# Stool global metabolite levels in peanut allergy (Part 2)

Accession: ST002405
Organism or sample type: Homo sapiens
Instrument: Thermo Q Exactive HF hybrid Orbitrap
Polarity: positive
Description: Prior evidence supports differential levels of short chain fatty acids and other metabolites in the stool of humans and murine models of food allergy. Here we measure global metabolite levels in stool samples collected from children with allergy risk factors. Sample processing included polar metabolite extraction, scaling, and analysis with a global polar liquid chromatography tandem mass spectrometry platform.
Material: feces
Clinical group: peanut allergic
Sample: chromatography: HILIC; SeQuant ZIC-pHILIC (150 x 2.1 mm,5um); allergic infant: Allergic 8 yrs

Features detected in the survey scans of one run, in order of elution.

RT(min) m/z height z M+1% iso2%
8.10 379.297 1.8e5 - - -
8.10 359.238 1.8e5 - - -
8.10 239.101 1.7e5 - - -
8.10 188.129 1.7e5 - - -
8.10 290.124 1.6e5 - - -
8.13 212.112 5.0e5 - - -
8.13 196.098 4.7e5 - - -
8.13 266.122 2.5e5 - - -
8.13 244.119 2.4e5 - - -
8.13 197.102 2.2e5 - - -
8.13 208.063 1.6e5 - - -
8.13 189.123 1.6e5 - - -
8.13 90.092 1.4e5 - - -
8.15 104.071 3.7e5 - - -
8.15 314.125 2.8e5 - - -
8.15 216.123 2.4e5 - - -
8.15 90.056 1.6e5 - - -
8.15 222.075 1.5e5 - - -
8.18 117.782 6.1e5 3 22 -
8.18 118.392 5.1e5 - - -
8.18 171.113 3.8e5 - - -
8.18 134.035 3.4e5 - - -
8.18 217.069 2.9e5 - - -
8.18 183.073 2.5e5 - - -
8.18 353.139 2.0e5 - - -
8.18 260.114 1.7e5 - - -
8.18 262.120 1.7e5 - - -
8.21 114.055 7.5e5 - - -
8.21 152.063 3.3e5 - - -
8.21 153.058 2.5e5 - - -
8.21 150.497 2.2e5 - - -
8.21 149.623 2.1e5 - - -
8.21 197.103 1.9e5 - - -
8.21 228.098 1.8e5 - - -
8.21 295.139 1.8e5 - - -
8.21 70.695 1.2e5 - - -
8.23 140.035 4.5e5 - - -
8.23 117.783 3.4e5 3 38 -
8.23 231.118 3.3e5 - - -
8.23 217.068 3.0e5 - - -
